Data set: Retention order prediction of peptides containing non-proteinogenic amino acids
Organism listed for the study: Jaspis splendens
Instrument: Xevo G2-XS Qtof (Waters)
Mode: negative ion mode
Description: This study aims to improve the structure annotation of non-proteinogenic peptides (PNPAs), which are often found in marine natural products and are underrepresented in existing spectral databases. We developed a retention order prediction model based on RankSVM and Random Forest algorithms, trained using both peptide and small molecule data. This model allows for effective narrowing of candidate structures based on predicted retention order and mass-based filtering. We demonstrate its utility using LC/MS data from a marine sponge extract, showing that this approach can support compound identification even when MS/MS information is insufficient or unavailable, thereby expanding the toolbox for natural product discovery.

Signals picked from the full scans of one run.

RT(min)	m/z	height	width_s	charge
11.07	494.112	4.8e2	1	-
11.07	178.842	4.2e2	3	-
11.07	117.929	3.7e2	1	-
11.07	219.843	3.0e2	0	-
11.07	201.861	3.4e2	1	-
11.07	745.531	2.5e2	2	-
11.07	201.804	2.5e2	1	-
11.07	106.039	4.9e2	2	-
11.07	187.942	3.9e2	1	-
11.07	102.939	3.1e2	1	-
11.07	116.940	2.7e2	1	-
11.07	761.507	5.0e2	1	-
11.07	201.801	2.7e2	3	-
11.08	145.922	3.4e2	1	-
11.08	269.223	2.7e2	1	-
11.08	745.504	3.7e2	2	-
11.08	299.258	4.3e2	3	-
11.08	637.154	5.8e2	1	1
11.08	277.180	4.2e2	0	-
11.08	761.491	3.5e2	1	-
11.08	136.894	2.4e2	1	-
11.09	173.120	3.0e2	1	-
11.09	182.996	2.7e2	1	-
11.09	271.230	3.1e2	1	-
11.09	713.173	4.6e2	0	1
11.09	178.846	2.8e2	3	-
11.09	182.986	2.9e2	1	-
11.10	492.112	3.3e2	2	-
11.10	101.930	5.1e2	1	-
11.10	772.526	4.3e2	2	-
11.10	178.836	3.3e2	1	-
11.10	117.021	2.5e2	1	-
11.10	182.990	5.1e2	1	-
11.11	494.113	3.5e2	2	-
11.11	383.282	2.6e2	1	-
11.11	297.739	3.6e2	1	-
11.11	313.276	2.9e2	1	-
11.11	271.227	6.2e2	2	-
11.11	467.217	2.9e2	1	-
11.11	145.922	2.5e2	1	-
